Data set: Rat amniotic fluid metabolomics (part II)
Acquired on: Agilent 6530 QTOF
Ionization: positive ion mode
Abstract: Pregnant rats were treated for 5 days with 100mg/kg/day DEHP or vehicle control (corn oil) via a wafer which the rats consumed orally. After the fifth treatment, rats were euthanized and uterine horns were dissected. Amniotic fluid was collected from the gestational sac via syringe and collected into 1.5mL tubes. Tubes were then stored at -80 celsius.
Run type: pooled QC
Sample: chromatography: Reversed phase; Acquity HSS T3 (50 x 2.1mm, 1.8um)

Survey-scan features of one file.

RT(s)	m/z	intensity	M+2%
1531	835.610	2.1e3	-
1532	663.496	7.1e3	-
1532	664.496	3.4e3	-
1532	182.970	4.2e3	-
1533	901.723	2.4e3	-
1533	920.739	2.3e3	-
1533	170.989	2.1e3	-
1533	229.941	2.4e3	-
1534	796.619	4.9e3	-
1534	417.787	3.6e3	-
1534	797.635	3.1e3	-
1534	896.729	4.2e3	-
1534	751.589	2.1e3	-
1535	127.982	5.6e3	-
1535	305.018	2.7e3	-
1535	746.576	4.1e3	-
1535	392.764	3.9e3	-
1536	785.649	5.4e3	21
1536	412.303	4.5e3	-
1536	916.791	3.2e3	-
1536	393.274	3.0e3	-
1536	807.631	4.0e3	-
1536	994.720	2.1e3	-
1536	945.757	2.1e3	-
1536	100.962	2.0e3	-
1537	808.621	2.6e3	-
1537	138.972	5.1e3	-
1537	872.566	2.2e3	-
1538	506.359	4.3e3	-
1538	878.590	2.7e3	-
1538	869.569	2.3e3	-
1538	128.979	2.3e3	-
1538	339.184	2.2e3	-
1538	811.096	2.1e3	-
1538	795.637	2.0e3	-
1538	872.574	2.0e3	-
1539	838.637	2.7e3	-
1539	860.612	3.8e3	-
1539	868.560	3.1e3	-
1539	822.633	2.7e3	30
1539	438.792	2.3e3	-
1540	934.721	2.9e3	-
1540	785.639	2.1e3	-
1541	844.619	3.6e3	-
1541	434.299	4.4e3	-
1542	813.672	4.5e3	-
1542	467.288	2.5e3	-
1542	761.647	2.0e3	-
1542	902.724	2.0e3	-
1543	435.297	2.4e3	-
1543	214.986	2.0e3	-
1543	945.747	2.5e3	-
1544	305.020	2.8e3	-
1544	158.996	2.7e3	-
1545	750.639	2.6e3	-
1546	169.985	6.7e3	-
1546	185.990	4.9e3	-
1546	128.976	2.0e3	-
1546	709.573	2.1e3	-
1547	942.726	6.1e3	-
1547	309.206	2.3e3	-
1547	117.956	2.3e3	-
1547	178.950	2.4e3	-
1547	316.237	2.2e3	-
1549	847.686	2.0e3	-
1549	941.721	8.6e3	-
1549	943.735	8.4e3	-
1549	272.947	4.0e3	-
1549	74.097	3.0e3	-
1549	892.709	2.8e3	-
1549	229.940	2.5e3	-
1549	599.449	2.1e3	-
1549	910.723	2.0e3	-
1550	127.963	9.4e3	-
1550	170.993	2.1e3	-
1551	413.271	3.0e3	-
1551	337.107	2.0e3	-
1551	290.932	2.1e3	-
1552	874.700	3.5e3	-
1552	229.943	2.5e3	-
1552	902.733	2.0e3	-
1552	944.744	4.5e3	-
1553	135.926	5.2e3	-
1554	92.967	2.6e3	-
1554	128.980	2.4e3	-
1554	814.636	2.2e3	-
1554	304.946	2.1e3	-
1554	318.949	2.0e3	-
1554	205.988	2.2e3	-
1555	876.714	7.6e3	-
1555	873.694	5.4e3	-
1555	156.986	3.3e3	-
1556	715.549	3.4e3	-
1556	795.647	3.2e3	-
1556	959.733	4.3e3	-
1556	112.006	2.2e3	-
1556	852.714	2.1e3	-
1557	229.940	2.6e3	-
1557	305.016	2.5e3	-
1558	155.003	5.8e3	-
1558	122.977	3.0e3	-
1558	603.506	2.1e3	-
1559	167.064	5.4e3	-
1559	170.990	2.1e3	-
1559	369.352	6.6e3	-
1559	923.758	3.2e3	-
1559	587.550	3.0e3	-
1559	877.717	2.8e3	-
1559	270.936	2.5e3	-
1559	117.955	2.4e3	-
1560	616.564	5.0e3	-
1560	159.983	4.4e3	-
1560	155.128	2.2e3	-
1560	336.226	2.1e3	-
1561	147.954	4.1e3	-
1561	182.970	4.0e3	-
1561	922.751	2.4e3	-
1561	309.209	2.4e3	-
1561	329.242	2.1e3	-
1562	176.953	8.0e3	-
1562	701.552	2.8e3	-
1562	127.979	6.2e3	-
1562	92.474	3.8e3	-
1562	691.532	3.1e3	-
1562	960.736	2.8e3	-
1562	128.977	2.2e3	-
1563	941.997	6.0e3	-
1563	923.764	4.2e3	-
1563	100.960	2.3e3	-
1564	158.021	5.6e3	-
1564	424.908	2.3e3	-
1564	731.767	2.2e3	-
1564	726.639	3.9e3	-
1564	899.718	3.8e3	-
1564	295.195	2.7e3	-
1564	882.750	2.7e3	-
1564	823.675	2.3e3	-
1565	726.834	3.2e3	-
1565	780.806	3.2e3	-
1565	309.261	2.5e3	-
1565	910.998	2.5e3	-
1565	730.773	2.4e3	-
1565	384.842	2.2e3	-
1565	215.009	2.1e3	-
1565	229.969	2.1e3	-
1566	409.858	3.9e3	-
1566	960.013	3.8e3	-
1566	155.136	2.2e3	-
1566	909.994	4.3e3	-
1566	943.008	4.1e3	-
1566	139.991	4.0e3	-
1566	795.866	2.7e3	-
1566	727.787	2.5e3	-
1567	188.994	4.4e3	-
1567	911.994	2.2e3	-
1567	152.955	3.5e3	-
1567	85.956	2.1e3	-
1568	944.019	4.1e3	-
1568	799.892	2.1e3	-
1569	665.687	7.0e3	17
1569	881.994	3.9e3	-
1569	642.692	3.2e3	-
1569	88.946	3.1e3	-
1569	426.409	3.0e3	-
1569	813.911	2.9e3	-
1569	176.967	8.5e3	-
1569	874.947	3.4e3	-
1569	926.007	2.6e3	-
1569	290.979	2.0e3	-
1569	100.956	2.0e3	-
1569	933.997	2.0e3	-
1570	127.964	9.7e3	-
1570	215.012	2.3e3	-
1570	101.961	8.9e3	-
1570	133.931	7.2e3	-
1570	74.087	3.1e3	-
1570	851.949	2.7e3	-
1571	127.958	9.6e3	-
1571	867.950	3.3e3	-
1571	188.001	3.2e3	-
1571	178.964	2.5e3	-
1571	272.987	3.9e3	-
1571	902.990	2.2e3	-
1572	360.393	3.0e3	-
1572	173.975	4.5e3	-
1572	925.035	2.4e3	-
1573	309.261	2.6e3	-
1573	290.977	2.4e3	-
1573	337.167	2.2e3	-
1573	168.027	2.2e3	-
1573	336.283	2.2e3	-
1574	214.942	5.2e3	-
1574	171.003	2.3e3	-
1574	138.977	4.8e3	-
1575	155.011	5.2e3	-
1575	899.973	5.0e3	71
1575	882.999	2.6e3	-
1575	295.244	2.5e3	-
1575	336.285	2.2e3	-
1576	167.077	5.5e3	-
1576	211.956	4.6e3	-
1576	922.277	7.0e3	-
1576	182.985	4.0e3	-
1576	117.955	2.5e3	-
1577	127.958	8.9e3	-
1577	135.927	4.9e3	-
1577	127.982	5.6e3	-
1577	98.957	4.4e3	-
1577	144.984	4.2e3	-
1577	304.304	2.6e3	-
1578	185.127	4.5e3	-
1578	886.961	4.0e3	-
1578	156.994	3.7e3	-
1578	937.008	2.6e3	-
1578	215.009	2.3e3	-
1579	924.029	4.3e3	-
1579	923.014	3.1e3	-
1579	319.006	2.4e3	-
1579	923.278	2.1e3	-
1580	155.139	2.2e3	-
1580	159.992	4.2e3	-
1580	92.961	2.6e3	-
1581	917.988	1.1e4	-
1581	885.960	6.2e3	-
1581	809.879	9.9e3	20
1581	142.996	8.3e3	-
1581	188.935	5.7e3	-
1581	968.022	3.1e3	-
1581	455.389	2.8e3	-
1582	127.963	9.2e3	-
1582	270.975	2.6e3	-
1582	169.111	2.0e3	-
1582	182.987	3.5e3	-
1582	290.981	2.3e3	-
1583	641.677	6.7e3	-
1583	642.692	2.9e3	-
1583	918.992	7.0e3	-
1583	92.468	3.5e3	-
1583	229.968	2.1e3	-
1584	824.913	5.8e3	-
1584	667.702	2.7e3	-
1584	117.958	2.2e3	-
1585	736.773	7.7e3	-
1585	691.711	5.4e3	-
1586	823.911	1.0e4	-
1586	206.009	2.4e3	-
1586	687.748	2.3e3	-
1586	969.027	2.2e3	-
1586	825.915	2.6e3	-
1587	141.968	7.7e3	-
1588	468.404	3.5e3	-
1588	436.400	3.5e3	-
1588	727.831	2.5e3	-
1588	128.980	2.3e3	-
1588	903.924	2.3e3	-
1588	852.951	2.0e3	-
1588	615.632	3.1e3	-
1588	435.902	2.9e3	-
1588	64.005	2.7e3	-
1588	812.846	2.3e3	-
1589	832.892	2.8e3	-
1589	229.968	2.3e3	-
1589	215.011	2.0e3	-
1590	815.690	5.4e3	-
1590	686.559	3.6e3	-
1590	923.761	2.9e3	-
1590	117.956	2.3e3	-
1591	899.713	3.9e3	-
1591	668.595	9.3e3	-
1591	615.478	3.6e3	-
1591	959.733	2.5e3	-
1591	413.291	2.4e3	-
1591	874.697	2.1e3	-
1592	942.749	2.5e3	-
1592	214.985	2.3e3	-
1592	337.107	2.0e3	-
1592	726.641	6.2e3	20
1592	885.702	5.8e3	-
1592	98.962	4.7e3	-
1592	881.744	2.0e3	-
1593	146.958	2.4e3	-
1593	270.937	2.4e3	-
1593	127.958	9.2e3	-
1594	317.242	3.2e3	-
1594	309.208	2.5e3	-
1594	413.282	2.1e3	-
1594	205.988	2.0e3	-
1594	942.729	2.8e3	-
1594	900.715	2.7e3	-
1595	876.714	3.7e3	18
1595	127.963	9.5e3	-
1596	305.018	2.4e3	-
1596	229.943	2.4e3	-
1596	824.682	8.1e3	-
1596	142.991	8.0e3	-
1596	667.528	5.6e3	-
1597	169.985	6.8e3	-
1597	178.951	2.4e3	-
1598	101.965	8.5e3	-
1598	159.983	4.4e3	-
1598	941.724	4.2e3	-
1598	873.695	3.1e3	-
1600	967.737	3.3e3	-
1600	290.935	2.1e3	-
1600	272.946	3.9e3	-
1600	144.066	2.8e3	-
1600	100.962	2.1e3	-
1600	691.529	2.0e3	-
1601	176.953	8.3e3	-
1601	211.933	5.0e3	-
1602	188.977	4.3e3	-
1602	139.987	4.0e3	-
1602	117.959	2.3e3	-
1602	185.110	4.8e3	-
1602	737.578	4.0e3	-
1602	741.600	2.7e3	-
1602	304.991	2.2e3	-
1603	295.194	2.6e3	-
1603	270.935	2.6e3	-
1604	128.977	2.1e3	-
1604	909.731	2.2e3	-
1604	214.984	2.1e3	-
1605	167.065	5.7e3	-
1605	117.957	2.2e3	-
1606	229.941	2.7e3	-
1606	185.990	4.4e3	-
1606	158.996	2.7e3	-
1606	270.934	2.5e3	-
1607	144.978	4.3e3	-
1607	727.555	2.5e3	35
1607	917.721	1.1e4	-
1608	734.645	9.9e3	-
1608	309.206	2.7e3	-
1609	270.936	2.2e3	-
1609	336.223	2.2e3	-
1609	214.986	2.0e3	-
1610	146.958	2.3e3	-
1610	173.962	4.8e3	-
1610	309.210	2.3e3	-
1610	727.548	2.1e3	-
1611	721.633	2.7e3	-
1611	330.253	2.4e3	-
1611	85.963	2.3e3	-
1612	127.956	9.1e3	-
1612	714.579	5.2e3	-
1612	763.179	3.2e3	60
1612	839.698	2.7e3	-
1613	303.231	2.2e3	-
1613	138.972	4.9e3	-
1613	720.629	4.5e3	-
1613	144.065	2.8e3	-
1614	127.982	5.9e3	-
1614	789.682	4.7e3	-
1614	693.541	2.4e3	-
1614	671.578	6.5e3	-
1614	690.581	2.9e3	-
1614	368.340	2.6e3	-
1614	773.543	2.3e3	-
1615	359.191	3.4e3	-
1615	337.105	2.2e3	-
1615	157.083	2.1e3	-
1616	672.581	3.2e3	-
1616	205.988	2.1e3	-
1617	317.180	2.1e3	-
1618	367.336	7.3e3	-
1618	147.952	3.1e3	-
1618	155.128	2.3e3	-
1618	304.947	2.1e3	-
1618	647.578	2.8e3	26
1618	178.949	2.3e3	-
1619	64.016	2.7e3	-
1619	309.206	2.6e3	-
1619	290.933	2.1e3	-
1619	696.626	3.6e3	-
1619	749.543	3.0e3	28
1619	335.190	2.0e3	-
1620	146.956	2.5e3	-
1621	801.685	1.1e4	21
1621	146.959	2.7e3	-
1621	295.200	2.1e3	-
1621	710.645	8.1e3	-
1622	815.700	9.0e3	-
1622	420.320	3.7e3	-
1623	187.984	3.1e3	-
1623	144.064	2.7e3	-
1623	816.704	4.9e3	-
1623	427.326	3.1e3	-
1623	697.629	2.3e3	-
1623	736.602	2.2e3	-
1625	167.067	4.6e3	-
1625	178.949	2.0e3	-
1626	127.963	8.8e3	-
1626	100.962	2.0e3	-
1626	128.976	2.0e3	-
1627	155.003	5.5e3	-
1627	214.985	2.4e3	-
1627	693.539	2.0e3	-
1627	943.737	8.1e3	-
1628	185.111	4.8e3	-
1628	305.018	2.6e3	-
